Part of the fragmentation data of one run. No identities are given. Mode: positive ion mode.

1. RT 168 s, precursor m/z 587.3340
m/z       intensity
99.0434   0.12
110.0711  0.14
129.0552  0.12
133.0849  1.00
137.0624  0.13
155.0664  0.19
156.0741  0.14
159.0723  0.14
175.0882  0.14
177.1108  0.39
178.1213  0.18
181.0495  0.19
197.0833  0.28
199.0960  0.42
207.1146  0.13
217.1023  0.13
219.0854  0.15
221.1328  0.22
243.1189  0.16
261.1316  0.21
265.1619  0.14
283.1780  0.24
284.1576  0.14
287.1466  0.19
305.1556  0.52
307.1707  0.13
308.2658  0.14
316.0497  0.14
339.1374  0.17
345.1980  0.15
349.1823  0.21
367.1903  0.27
381.2438  0.14
393.2098  0.15
543.3083  0.28
585.2950  0.31

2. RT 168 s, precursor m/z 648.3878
m/z       intensity
123.0425  0.07
127.0396  0.07
129.0464  0.07
133.0852  0.10
181.0472  0.07
191.0305  0.07
213.0884  0.06
236.1374  0.06
242.9654  0.06
243.1172  0.07
265.1614  0.07
266.0854  0.07
271.0936  0.20
283.1738  0.06
293.1696  0.07
297.1385  0.06
349.1876  0.10
366.2165  0.06
368.1709  0.07
385.1122  0.08
393.2104  0.07
408.2225  0.09
489.6815  0.07
513.5378  0.07
543.3101  0.11
547.3446  0.07
569.4622  0.08
570.3260  0.10
587.3287  0.07
631.3549  1.00
632.3625  0.45
633.3578  0.09
635.3798  0.34
636.3955  0.11
644.8696  0.07
648.3811  0.97

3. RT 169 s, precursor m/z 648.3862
m/z       intensity
125.0620  0.05
133.0833  0.13
137.0605  0.05
152.0405  0.06
155.0733  0.05
177.1085  0.05
213.0914  0.05
215.0970  0.05
241.0416  0.05
241.1373  0.05
263.0715  0.05
265.1640  0.08
287.1685  0.05
305.1564  0.06
339.1228  0.05
351.2155  0.05
353.2022  0.06
359.0874  0.05
380.2314  0.05
407.2029  0.05
430.0168  0.05
481.2550  0.05
525.2778  0.06
539.1612  0.05
547.3322  0.06
563.7643  0.05
580.6566  0.05
587.3281  0.09
615.8058  0.05
631.3517  0.72
632.3579  0.30
633.3596  0.06
635.3814  0.18
643.3408  0.05
646.2822  0.05
648.3806  1.00

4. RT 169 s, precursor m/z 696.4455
m/z       intensity
93.0315   0.06
133.0853  0.08
134.0905  0.07
137.0256  0.07
153.0571  0.08
155.0668  0.07
177.1118  0.07
182.0513  0.06
219.0854  0.06
221.1295  0.12
248.0336  0.07
261.1306  0.06
265.1652  0.18
307.1448  0.07
309.1886  0.09
315.0820  0.07
353.1966  0.07
354.2213  0.08
459.2711  0.12
482.1479  0.08
499.1729  0.07
509.1231  0.07
519.0673  0.07
547.9681  0.08
589.2349  0.06
675.3868  0.16
676.3783  0.18
677.3884  0.07
678.3942  0.10
679.4124  0.50
680.4080  0.22
692.4032  0.13
693.1071  0.10
693.4125  0.40
694.4149  0.26
696.4390  1.00

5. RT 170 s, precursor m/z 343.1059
m/z       intensity
91.0555   0.08
93.0354   0.05
95.0094   0.06
97.0306   0.05
102.0677  0.06
105.0309  0.16
106.0384  0.05
108.0199  0.07
109.0277  0.05
110.0366  0.06
121.0242  0.05
123.0060  0.06
125.0220  0.05
125.0820  0.08
137.0600  0.09
138.0376  0.05
143.0934  0.05
153.0565  0.11
155.0722  0.10
163.0743  0.23
181.0486  1.00
182.0501  0.15
191.0305  0.05
199.0571  0.11
208.1431  0.05
210.1068  0.06
218.1154  0.06
221.1147  0.06
223.1355  0.05
251.1683  0.05
263.0844  0.05
268.1846  0.05
270.0600  0.05
323.1475  0.08
325.0903  0.14
341.2716  0.09

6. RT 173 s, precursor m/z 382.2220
m/z       intensity
89.0575   0.22
99.0429   0.57
129.0539  0.23
131.0744  0.31
133.0857  0.54
144.0748  0.25
151.0957  0.24
163.0945  0.22
175.0924  0.29
177.1129  0.46
185.1152  0.28
195.1205  0.23
197.1067  0.21
198.1048  0.21
207.1252  0.30
221.1361  0.49
223.1337  0.36
232.1293  0.28
241.1376  0.46
261.1286  0.38
263.1465  0.71
264.1142  0.34
276.1581  0.24
285.1588  0.48
301.1274  0.22
307.6747  0.44
329.6886  0.25
337.1633  0.23
347.1662  0.22
360.1986  0.23
360.7056  0.25
371.1955  1.00
371.6971  0.41
372.6902  0.22
379.7174  0.24
380.1787  0.23

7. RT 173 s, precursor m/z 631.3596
m/z       intensity
114.1116  0.08
131.0700  0.06
133.0837  0.22
151.0926  0.06
155.0687  0.10
175.0993  0.06
177.1110  0.15
183.0815  0.06
199.1000  0.07
219.1208  0.06
221.1353  0.12
223.1534  0.06
243.1205  0.10
265.1610  0.09
283.1747  0.08
285.1294  0.07
305.1566  0.13
309.1835  0.09
331.1765  0.08
349.1873  0.13
365.0676  0.06
367.1113  0.06
367.1507  0.06
379.1855  0.06
386.1158  0.06
393.2094  0.11
437.2361  0.11
502.2606  0.06
512.6959  0.08
525.2917  0.08
543.2946  0.09
544.3099  0.08
557.9920  0.06
587.3237  0.08
629.3111  0.20
631.3505  1.00

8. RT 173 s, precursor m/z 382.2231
m/z       intensity
112.0523  0.09
131.0711  0.10
133.0845  0.41
141.0814  0.08
144.0721  0.08
155.0682  0.15
163.0983  0.08
175.0993  0.07
177.1109  0.28
178.0577  0.07
185.1114  0.09
188.1043  0.08
197.1088  0.18
219.1197  0.20
221.1337  0.12
239.1439  0.11
241.1320  0.39
242.1356  0.08
244.1445  0.08
263.1456  0.15
285.1613  0.13
305.1514  0.09
307.1739  0.14
318.1704  0.08
318.6600  0.07
323.1046  0.08
323.1774  0.08
328.1740  0.10
349.1850  0.15
351.1982  0.11
360.2034  0.08
367.2137  0.10
371.1942  0.25
371.6968  0.23
380.1757  0.25
382.2184  1.00

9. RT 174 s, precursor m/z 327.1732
m/z       intensity
99.0437   0.06
107.0686  0.13
108.0708  0.07
109.0942  0.06
111.1167  0.10
137.0593  0.10
147.1168  0.06
163.1313  0.28
164.0709  0.07
164.1344  0.07
166.0918  0.07
175.0936  0.06
178.1108  0.06
197.1042  0.07
208.0972  0.10
219.1219  0.06
223.0761  0.07
232.1279  0.10
249.2482  0.09
252.1255  0.10
263.1166  0.07
265.1620  0.06
266.1601  0.06
267.2680  0.51
268.2686  0.14
285.2781  1.00
286.2814  0.27
289.1428  0.07
295.1371  0.09
303.2859  0.32
311.1338  0.08
313.0737  0.06
316.1788  0.20
318.1929  0.16
318.6949  0.15
325.1964  0.10

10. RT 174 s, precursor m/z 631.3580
m/z       intensity
99.0407   0.08
117.0891  0.07
120.9914  0.06
129.0577  0.08
131.0666  0.08
133.0855  0.35
155.0676  0.15
173.0789  0.09
177.1116  0.27
195.1226  0.08
199.0949  0.09
217.1058  0.07
221.1372  0.21
243.1266  0.06
244.1258  0.06
261.1267  0.07
265.1667  0.11
266.1666  0.08
287.1468  0.12
305.1574  0.18
327.1976  0.08
349.1824  0.12
360.1581  0.06
437.2318  0.13
438.2368  0.06
499.2723  0.09
543.3002  0.07
550.7781  0.06
571.5233  0.05
578.6511  0.06
588.3347  0.10
598.8342  0.07
599.8417  0.07
626.2849  0.08
629.3130  0.47
631.3519  1.00

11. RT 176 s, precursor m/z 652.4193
m/z       intensity
133.0839  0.08
151.0377  0.04
159.1175  0.04
175.0721  0.04
177.1119  0.06
178.1134  0.03
181.0521  0.03
207.0345  0.03
209.1540  0.03
221.1379  0.09
241.0478  0.04
257.0504  0.03
266.1568  0.03
319.1144  0.03
337.1059  0.04
355.2960  0.04
393.2048  0.05
397.2408  0.03
444.1443  0.03
480.2202  0.03
486.3172  0.03
487.1682  0.04
499.1861  0.03
508.9346  0.04
521.2029  0.03
553.5671  0.04
606.3401  0.05
624.0179  0.03
632.3580  0.09
635.3846  0.46
636.3869  0.08
637.1631  0.03
637.3886  0.05
649.3882  0.10
649.7205  0.04
652.4116  1.00

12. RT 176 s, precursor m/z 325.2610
m/z       intensity
95.0966   0.08
107.0705  0.07
108.0790  0.07
115.0266  0.10
121.0657  0.16
131.0487  0.07
133.0663  0.17
133.0852  0.09
137.0596  0.42
143.0530  0.07
146.0950  0.10
149.0644  0.08
153.1629  0.08
163.0735  0.16
163.1317  0.36
164.1409  0.08
181.0565  0.09
182.0540  0.14
182.1103  0.07
193.0814  0.08
201.1806  0.07
207.1232  0.07
209.1856  0.07
211.0906  0.08
221.1058  0.08
223.0936  0.07
247.2483  0.08
257.0950  0.08
263.0166  0.09
266.2573  0.09
267.2693  0.20
284.8451  0.07
285.2774  1.00
286.2795  0.12
295.1291  0.13
303.2828  0.17

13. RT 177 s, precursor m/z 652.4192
m/z       intensity
107.0460  0.03
131.0710  0.04
133.0827  0.03
134.0894  0.03
177.1089  0.09
178.1105  0.02
217.0507  0.03
219.1220  0.05
221.9254  0.03
222.1455  0.03
240.0795  0.03
252.0008  0.03
263.1423  0.03
265.1637  0.03
267.1534  0.04
271.9910  0.03
309.1833  0.04
313.0946  0.03
313.2072  0.03
329.2119  0.03
337.0946  0.04
337.1258  0.03
399.2422  0.03
426.2074  0.03
441.2731  0.04
494.6875  0.03
503.2992  0.03
511.9440  0.03
521.8157  0.03
571.9413  0.04
591.3450  0.03
635.3854  0.42
636.3878  0.08
637.3879  0.04
649.3789  0.04
652.4096  1.00

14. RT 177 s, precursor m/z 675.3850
m/z       intensity
106.0384  0.04
111.0425  0.05
133.0862  0.13
155.0880  0.04
175.0948  0.07
177.1132  0.24
199.0974  0.05
200.0923  0.04
211.0732  0.04
217.1015  0.04
221.0525  0.04
221.1379  0.06
235.1119  0.04
265.1639  0.05
267.1729  0.04
287.1410  0.05
301.0375  0.04
305.1603  0.09
309.1903  0.05
331.1727  0.04
339.1263  0.04
349.1837  0.09
365.1333  0.06
374.2228  0.04
383.1911  0.04
393.2132  0.09
437.2347  0.06
456.2380  0.06
481.2661  0.06
569.3196  0.04
587.3309  0.08
609.2613  0.04
631.3614  0.05
632.3553  0.05
673.3362  0.13
675.3807  1.00

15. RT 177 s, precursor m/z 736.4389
m/z       intensity
89.0593   0.04
117.0719  0.05
125.0588  0.04
133.0852  0.08
156.0800  0.06
177.1112  0.07
193.1190  0.04
217.1093  0.05
221.1335  0.08
227.0578  0.05
236.9445  0.04
242.2128  0.04
251.0485  0.04
287.1515  0.09
305.1544  0.04
339.1226  0.04
353.2226  0.06
367.1690  0.05
407.0624  0.04
419.2502  0.04
425.1368  0.05
455.2463  0.04
470.8857  0.05
485.3048  0.05
597.5016  0.05
599.5931  0.07
618.3145  0.05
675.3628  0.06
719.4052  0.30
720.4071  0.16
721.4099  0.05
721.4255  0.07
723.4354  0.15
724.4374  0.06
734.8527  0.05
736.4321  1.00

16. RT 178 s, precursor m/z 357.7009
m/z       intensity
102.0657  0.04
105.0340  0.07
133.0846  0.13
144.0784  0.04
145.0116  0.04
163.0742  0.11
175.1014  0.05
177.1102  0.06
186.0882  0.09
207.0522  0.04
208.0988  0.06
219.1242  0.06
230.1102  0.11
232.1278  0.07
233.0636  0.06
241.1331  0.12
252.1256  0.05
263.1479  0.06
274.1309  0.05
277.0963  0.04
285.1608  0.05
305.1590  0.07
331.1749  0.04
338.1906  0.46
338.6899  0.27
339.1933  0.08
340.2050  0.12
341.2018  0.08
346.7083  0.21
347.2056  0.11
348.7185  0.15
349.1828  1.00
349.6838  0.32
350.1881  0.11
351.2007  0.27
355.1784  0.05

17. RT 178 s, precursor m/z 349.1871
m/z       intensity
133.0860  0.18
163.0944  0.08
165.0860  0.08
177.1124  0.14
185.1133  1.00
186.0853  0.11
186.1174  0.10
208.0985  0.14
219.1248  0.13
221.1397  0.21
230.1140  0.13
241.1353  0.13
252.1228  0.21
263.1474  0.12
274.9434  0.08
283.1738  0.08
284.2146  0.08
285.1581  0.15
303.1389  0.09
305.1527  0.14
327.1685  0.12
327.6720  0.08
331.1717  0.14
338.1920  0.43
338.6920  0.49
339.1932  0.12
340.2080  0.37
340.7081  0.20
346.7119  0.12
347.1609  0.15
347.2091  0.09
349.1828  0.35

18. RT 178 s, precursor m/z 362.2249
m/z       intensity
102.0737  0.04
105.0332  0.05
131.0688  0.06
133.0851  0.19
144.0763  0.08
151.0952  0.06
155.0985  0.14
163.0736  0.26
177.1103  0.24
178.1134  0.06
183.1070  0.05
195.1182  0.07
197.1112  0.07
199.1227  0.12
201.1129  0.04
217.1062  0.04
219.1226  0.12
220.1077  0.04
221.1362  0.14
263.1460  0.08
283.1731  0.06
285.1601  0.06
307.6935  0.05
318.1949  0.05
326.1852  0.04
351.1993  0.13
351.7009  0.20
353.2144  0.06
359.7018  0.04
360.1741  1.00
360.6748  0.32

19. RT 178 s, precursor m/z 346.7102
m/z       intensity
111.0458  0.09
133.0842  0.18
137.0594  0.17
144.0773  0.06
151.0711  0.07
163.0727  0.24
166.0888  0.07
175.0987  0.07
177.1114  0.18
185.1143  1.00
186.1151  0.10
195.0967  0.07
195.1256  0.11
207.1202  0.13
208.1008  0.09
210.1211  0.07
219.1223  0.12
230.1122  0.07
241.1322  0.34
243.1221  0.08
245.0721  0.07
252.1225  0.16
253.1374  0.07
263.1501  0.11
274.1128  0.07
296.1546  0.08
305.1539  0.14
307.6761  0.11
316.1782  0.07
319.1641  0.07
338.1938  0.81
338.6933  0.42
339.1917  0.24
340.2065  0.30
340.7092  0.17
346.7086  0.19

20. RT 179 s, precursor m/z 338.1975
m/z       intensity
124.0760  0.09
133.0855  0.64
134.0885  0.10
155.0681  0.13
155.0977  0.19
166.0902  0.14
175.0941  0.13
177.1106  0.28
178.1125  0.08
188.1030  0.14
197.1091  0.18
199.1240  0.25
201.1046  0.08
210.1148  0.12
219.1229  0.15
221.1340  0.20
222.1418  0.10
239.1471  0.10
241.1323  0.32
243.1489  0.09
251.0833  0.08
254.1453  0.14
261.1319  0.12
263.1474  0.21
283.1777  0.10
285.1595  0.22
307.1732  0.09
318.1996  0.10
318.6967  0.20
327.2060  0.11
329.1859  1.00
329.6879  0.27
330.1880  0.19

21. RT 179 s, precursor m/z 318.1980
m/z       intensity
99.0403   0.09
102.0685  0.10
107.0476  0.22
124.0809  0.19
133.0845  0.78
134.0870  0.14
147.0410  0.11
150.0613  0.09
155.0966  0.31
156.0900  0.08
160.1172  0.08
161.0961  0.08
164.1001  0.11
165.0554  0.09
167.0332  0.34
168.1115  0.08
175.0725  0.08
177.1108  1.00
185.1196  0.08
187.0288  0.08
198.1271  0.09
199.1237  0.49
200.1302  0.09
221.1380  0.28
222.1383  0.12
227.1299  0.08
243.1511  0.28
246.0676  0.08
265.1642  0.25
268.7841  0.08
285.1372  0.08
296.0909  0.09
296.1823  0.14
298.3565  0.08
299.1786  0.12
318.1949  0.76

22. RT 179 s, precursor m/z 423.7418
m/z       intensity
107.0522  0.11
122.0609  0.06
124.0746  0.09
131.0689  0.06
133.0831  0.09
167.0697  0.46
180.0744  0.08
182.0889  0.07
201.0943  0.07
219.1251  0.07
233.0702  0.09
234.1254  0.07
264.1077  0.07
286.1236  0.08
323.1226  0.09
347.1626  0.08
349.1853  0.08
355.1496  0.07
360.2111  0.10
371.1909  0.07
387.1835  0.21
393.2103  0.11
393.7161  0.10
404.2315  0.26
404.7317  0.33
405.1915  0.53
406.1914  0.13
412.7418  0.29
413.2459  0.27
413.7389  0.15
415.2231  1.00
415.7234  0.40
416.2351  0.12
416.7244  0.10
421.7693  0.13
423.7381  0.45

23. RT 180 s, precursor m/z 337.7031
m/z       intensity
133.0847  0.34
135.1003  0.04
155.1006  0.06
166.0877  0.17
177.1114  0.14
188.1008  0.23
196.0812  0.05
199.1244  0.05
210.1213  0.11
211.1167  0.08
219.1191  0.07
221.1347  0.10
232.1262  0.17
254.1380  0.08
265.1653  0.09
266.1753  0.05
276.1561  0.04
291.1681  0.04
318.1953  0.37
318.6954  0.23
319.2016  0.07
326.7119  0.07
327.2088  0.13
329.1858  1.00
329.6873  0.37
330.1859  0.15
330.6905  0.04
335.1548  0.04

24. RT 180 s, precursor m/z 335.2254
m/z       intensity
122.0653  0.07
133.0841  0.36
135.1147  0.08
137.0629  0.08
144.0798  0.07
149.0620  0.07
150.0629  0.07
152.0724  0.07
164.0658  0.08
164.1142  0.07
166.0842  0.07
177.1062  0.15
188.1017  0.27
196.0979  0.10
199.1232  0.19
210.1193  0.19
218.1028  0.09
221.1351  0.12
232.1289  0.13
233.0684  0.07
236.0611  0.07
239.1472  0.11
301.1550  0.07
307.1890  0.09
318.0945  0.08
318.1938  1.00
318.6933  0.17
319.1988  0.13
320.1829  0.08
326.7049  0.27
329.1865  0.97
329.2627  0.08
329.6876  0.40
333.1277  0.14
333.1591  0.08
333.2012  0.15

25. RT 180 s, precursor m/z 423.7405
m/z       intensity
133.0857  0.12
167.0709  0.24
177.1107  0.14
181.0441  0.09
219.1031  0.13
221.1384  0.12
253.1371  0.10
274.1356  0.13
283.1633  0.10
287.1462  0.11
305.1482  0.16
318.1682  0.12
323.1690  0.11
329.1112  0.09
340.1753  0.13
349.1843  0.13
355.1584  0.13
356.1596  0.09
357.1311  0.12
375.1966  0.11
387.1841  0.13
404.2313  0.23
404.7346  0.32
405.1887  0.18
405.2271  0.12
405.7320  0.11
412.7451  0.53
413.2472  0.24
413.7507  0.16
415.2237  1.00
415.7231  0.41
416.2281  0.16
416.7300  0.11
421.2584  0.11
421.6884  0.16
421.7562  0.14

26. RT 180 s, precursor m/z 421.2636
m/z       intensity
99.0434   0.12
133.0852  0.16
145.0655  0.13
155.0683  0.17
159.0829  0.11
167.0698  0.33
173.0586  0.37
174.0717  0.11
187.0743  0.13
190.0643  0.12
203.0716  0.13
205.0839  0.66
207.0661  0.12
217.0844  0.36
218.0913  0.24
230.1150  0.12
235.0954  0.44
265.1064  0.89
266.1094  0.18
296.1490  0.11
315.0829  0.13
331.1112  0.11
331.1667  0.13
332.1261  0.12
375.2106  0.11
383.1472  0.11
401.1621  0.34
404.2306  0.62
404.7329  0.19
405.2303  0.27
412.7448  1.00
413.2440  0.31
413.7511  0.22
415.2228  0.99
415.7236  0.30
421.2615  0.38

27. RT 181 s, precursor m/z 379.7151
m/z       intensity
129.0534  0.06
133.0852  0.19
175.0952  0.07
177.1115  0.16
197.1110  0.06
208.0987  0.07
219.1207  0.09
230.1118  0.08
241.1343  0.14
248.1373  0.28
252.1254  0.08
261.1296  0.07
263.1471  0.10
274.1377  0.10
283.1765  0.05
285.1626  0.08
305.1578  0.07
318.1591  0.04
338.1905  0.05
353.2143  0.05
360.2052  0.29
360.7070  0.19
361.2109  0.06
362.2168  0.25
362.7210  0.08
368.7218  0.19
369.2202  0.18
370.7350  0.19
371.1971  1.00
371.6985  0.33
372.1990  0.08
373.2111  0.29
373.7139  0.12
377.1597  0.05
377.2341  0.07
379.7097  0.12

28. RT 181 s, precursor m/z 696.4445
m/z       intensity
109.0236  0.02
116.0695  0.03
127.0845  0.02
133.0853  0.08
161.0595  0.03
177.1128  0.07
189.0900  0.02
219.0118  0.02
224.0423  0.04
225.0373  0.02
244.0979  0.03
250.1171  0.02
307.1707  0.02
312.1492  0.03
351.1808  0.03
353.1557  0.04
354.2026  0.03
369.2208  0.03
385.2216  0.03
397.2499  0.05
438.1812  0.03
448.0369  0.03
498.7599  0.03
513.0515  0.03
549.2907  0.03
567.5519  0.03
574.3358  0.03
651.2723  0.03
679.4080  0.39
680.4185  0.09
681.4069  0.05
692.3996  0.04
693.4053  0.05
694.4097  0.03
694.6730  0.02
696.4370  1.00

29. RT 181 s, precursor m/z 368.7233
m/z       intensity
101.0599  0.08
111.0436  0.10
129.0577  0.08
133.0842  0.30
155.0693  0.08
177.1110  0.14
191.1418  0.16
197.1096  0.23
218.1235  0.07
219.1214  0.13
221.1360  0.14
236.1378  0.17
239.1489  0.07
241.1342  0.14
243.1235  0.10
243.1550  0.09
252.1287  0.10
261.1351  0.08
263.1434  0.16
274.1355  0.15
285.1594  0.14
287.1461  0.08
303.1388  0.08
305.1598  0.08
338.1882  0.15
347.1682  0.09
349.1853  0.14
360.2048  1.00
360.7052  0.29
361.2052  0.18
362.2222  0.35
362.7258  0.19
366.1382  0.10
366.1899  0.07
367.1717  0.15
367.2067  0.29

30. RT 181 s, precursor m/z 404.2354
m/z       intensity
99.0433   0.12
133.0855  0.41
134.0879  0.13
177.1124  0.11
219.1198  0.20
241.1343  0.16
252.1261  0.15
261.1220  0.13
263.1483  0.28
272.1552  0.15
274.1403  0.14
285.1628  0.17
298.1710  0.13
328.2028  0.12
349.1811  0.15
351.1996  0.12
384.2359  0.17
384.7301  0.12
392.7493  0.16
393.2085  1.00
393.7136  0.52
394.2116  0.16
395.2238  0.32
395.7259  0.62
401.1829  0.17
401.7246  0.27

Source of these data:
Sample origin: Homo sapiens
Mass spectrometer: maXis
Preparation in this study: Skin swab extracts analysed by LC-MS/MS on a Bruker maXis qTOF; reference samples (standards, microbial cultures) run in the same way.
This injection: material: skin swab
Study: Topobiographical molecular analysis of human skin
